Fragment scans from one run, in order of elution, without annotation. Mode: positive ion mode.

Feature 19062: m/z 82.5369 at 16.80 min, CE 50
strong (>30%): 50.641

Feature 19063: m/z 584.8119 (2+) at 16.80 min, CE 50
strong (>30%): 228.417
weak (<5%): 156.453 708.859 768.241

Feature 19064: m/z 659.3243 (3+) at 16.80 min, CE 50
strong (>30%): 228.412
medium (5-30%): 165.087 268.912 544.046

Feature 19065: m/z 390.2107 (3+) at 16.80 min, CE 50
strong (>30%): 228.402 228.434
medium (5-30%): 129.103

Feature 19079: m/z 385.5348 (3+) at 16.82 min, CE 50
strong (>30%): 228.409
medium (5-30%): 129.102 150.361 228.441 276.467 673.975

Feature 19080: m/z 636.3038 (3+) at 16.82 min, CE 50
strong (>30%): 152.116 162.999 228.403 228.432 563.145

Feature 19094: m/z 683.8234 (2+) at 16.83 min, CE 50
strong (>30%): 228.404 228.432 249.093 294.574 485.748 573.281

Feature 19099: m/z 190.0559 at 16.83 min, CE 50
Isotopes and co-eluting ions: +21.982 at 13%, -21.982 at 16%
strong (>30%): 50.270 56.961 71.594 88.867 149.532

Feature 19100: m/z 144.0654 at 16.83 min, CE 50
strong (>30%): 98.060 98.096
medium (5-30%): 70.065

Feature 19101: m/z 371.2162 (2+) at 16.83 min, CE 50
strong (>30%): 84.081 110.071 228.414
medium (5-30%): 131.911 161.198

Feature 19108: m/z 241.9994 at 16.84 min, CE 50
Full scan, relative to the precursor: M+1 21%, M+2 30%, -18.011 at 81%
strong (>30%): 84.081 85.040 86.096 112.076 113.107 141.102 197.164 225.159
medium (5-30%): 113.034

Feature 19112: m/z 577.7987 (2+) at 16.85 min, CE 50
strong (>30%): 127.086 129.102 228.408 302.292 556.685 1046.177 1046.541

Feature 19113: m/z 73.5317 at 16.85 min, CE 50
strong (>30%): 56.049 56.058 57.033

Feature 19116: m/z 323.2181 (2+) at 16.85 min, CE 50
strong (>30%): 84.080 228.407
medium (5-30%): 69.708 71.936 98.203 100.903 106.161 152.486 154.379 359.686

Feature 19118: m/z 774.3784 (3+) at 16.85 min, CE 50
strong (>30%): 228.417
medium (5-30%): 201.384 752.710 1321.075

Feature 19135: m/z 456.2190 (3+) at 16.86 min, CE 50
strong (>30%): 146.462 228.409 258.392 371.128 734.615 837.538

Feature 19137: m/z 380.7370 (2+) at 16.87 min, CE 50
strong (>30%): 84.081 228.412
medium (5-30%): 129.102 228.879 240.810 271.126 370.030 506.178

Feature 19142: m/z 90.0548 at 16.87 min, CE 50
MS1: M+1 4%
strong (>30%): 44.049

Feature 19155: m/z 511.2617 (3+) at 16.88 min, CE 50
strong (>30%): 160.813 196.564 228.407 228.459 895.589

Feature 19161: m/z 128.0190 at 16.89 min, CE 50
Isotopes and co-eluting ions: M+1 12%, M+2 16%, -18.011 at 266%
strong (>30%): 82.065
medium (5-30%): 55.054 100.076

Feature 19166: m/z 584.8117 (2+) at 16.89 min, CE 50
strong (>30%): 129.102 187.108 217.442 228.399 228.430 559.671

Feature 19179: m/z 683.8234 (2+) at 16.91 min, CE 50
strong (>30%): 228.418 485.747
medium (5-30%): 143.118 305.151 517.745 1224.094

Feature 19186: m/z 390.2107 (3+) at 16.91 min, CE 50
strong (>30%): 228.428
medium (5-30%): 140.028 228.396

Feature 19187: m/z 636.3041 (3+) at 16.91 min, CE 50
strong (>30%): 198.417 228.399 228.430 368.748 842.596

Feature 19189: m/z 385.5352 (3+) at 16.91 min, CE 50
strong (>30%): 160.820 228.383 228.456 710.233 728.556

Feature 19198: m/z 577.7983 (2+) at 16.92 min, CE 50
strong (>30%): 228.401 228.431 629.544

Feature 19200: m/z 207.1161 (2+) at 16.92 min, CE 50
strong (>30%): 110.071 228.405 228.438
medium (5-30%): 55.308 58.734 70.065 74.060 93.937 98.683 133.527 156.077 394.677

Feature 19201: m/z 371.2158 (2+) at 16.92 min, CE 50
strong (>30%): 84.081 110.071 228.429
medium (5-30%): 93.987 129.103 182.521 198.122 286.411 316.793 336.472

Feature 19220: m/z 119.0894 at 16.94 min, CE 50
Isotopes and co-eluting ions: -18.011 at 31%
strong (>30%): 69.953 73.084 80.200 94.686

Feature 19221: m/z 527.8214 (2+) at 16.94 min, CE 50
strong (>30%): 124.325 126.786 228.404 228.435 950.452

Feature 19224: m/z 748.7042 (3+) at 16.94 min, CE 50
strong (>30%): 228.418
medium (5-30%): 176.295 228.473 429.490 464.612 1215.771

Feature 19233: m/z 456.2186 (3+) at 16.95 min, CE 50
strong (>30%): 228.425
medium (5-30%): 143.117 155.889 198.585 198.695 423.214 836.046

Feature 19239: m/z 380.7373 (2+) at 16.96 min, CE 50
strong (>30%): 228.417
medium (5-30%): 84.081
weak (<5%): 135.063 194.122

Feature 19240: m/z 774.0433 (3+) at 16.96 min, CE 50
strong (>30%): 228.425
medium (5-30%): 172.469 407.244 567.581 619.173 753.027 1251.041 2316.485

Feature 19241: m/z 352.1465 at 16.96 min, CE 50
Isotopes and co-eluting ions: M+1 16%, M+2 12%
strong (>30%): 55.986 58.672 62.454 78.876 102.543 138.312 228.405 228.429 290.397

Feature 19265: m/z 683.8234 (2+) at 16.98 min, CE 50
strong (>30%): 143.081 143.117 228.429 231.762 297.760 300.297 344.733 469.390 485.747 486.248 517.749 573.287 717.386 979.520 1145.084

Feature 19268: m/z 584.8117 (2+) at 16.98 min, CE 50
strong (>30%): 228.403 228.429 231.077 549.302 584.815

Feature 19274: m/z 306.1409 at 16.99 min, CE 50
strong (>30%): 152.067 178.059 280.162
medium (5-30%): 107.991 169.095 180.062 182.022 262.153

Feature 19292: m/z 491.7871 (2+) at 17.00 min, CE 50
strong (>30%): 228.418
medium (5-30%): 110.072 112.225 129.101 142.450 151.483 230.258 612.471

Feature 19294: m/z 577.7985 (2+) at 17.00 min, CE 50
strong (>30%): 228.417
medium (5-30%): 136.418 178.505 235.973 801.289

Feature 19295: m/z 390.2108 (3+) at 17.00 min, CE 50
strong (>30%): 228.410
medium (5-30%): 150.489 251.986 361.008 377.682 495.204 696.470 910.107

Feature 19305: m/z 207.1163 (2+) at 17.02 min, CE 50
strong (>30%): 110.071 228.422
medium (5-30%): 61.386 70.065 71.124 74.060 94.501 135.680 176.569 230.365

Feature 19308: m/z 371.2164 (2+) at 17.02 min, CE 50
strong (>30%): 84.081 110.071 228.425
medium (5-30%): 89.873 175.742 226.877 239.114 318.820 490.177 553.445

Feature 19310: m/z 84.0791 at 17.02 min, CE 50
strong (>30%): 84.081
medium (5-30%): 56.049
weak (<5%): 49.324 61.847 64.247

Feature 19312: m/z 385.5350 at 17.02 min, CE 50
strong (>30%): 54.067 70.065 84.081 84.104 136.151 161.965 198.075 245.725 281.334

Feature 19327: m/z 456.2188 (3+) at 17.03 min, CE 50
strong (>30%): 228.406
medium (5-30%): 144.180 177.668 314.689 555.555

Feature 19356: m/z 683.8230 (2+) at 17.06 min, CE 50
strong (>30%): 171.077 228.427 251.435 394.359 465.899 472.792 485.742 624.440

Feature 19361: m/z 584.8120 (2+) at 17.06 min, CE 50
strong (>30%): 228.405 228.436 584.810
medium (5-30%): 130.321 222.529 295.196 406.655 1093.074

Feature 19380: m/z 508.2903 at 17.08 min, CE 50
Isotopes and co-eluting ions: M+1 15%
strong (>30%): 58.065 70.065 168.069 225.127
medium (5-30%): 366.454

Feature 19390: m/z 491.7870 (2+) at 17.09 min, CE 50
strong (>30%): 228.426
medium (5-30%): 110.071 123.408 197.128 228.395 355.219 369.221 411.764 596.127 767.487

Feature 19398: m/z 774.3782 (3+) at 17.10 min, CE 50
strong (>30%): 228.415 753.045
medium (5-30%): 176.051 381.574 413.562

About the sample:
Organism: Escherichia coli
Acquired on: Thermo Orbitrap Exploris 240
Sample: dose: 4x MIC; time: 2 h; strain: clinical isolate; material: culture supernatant; treatment: 4MIC CZA - 0MIC TGC; timepoint: 2h
Data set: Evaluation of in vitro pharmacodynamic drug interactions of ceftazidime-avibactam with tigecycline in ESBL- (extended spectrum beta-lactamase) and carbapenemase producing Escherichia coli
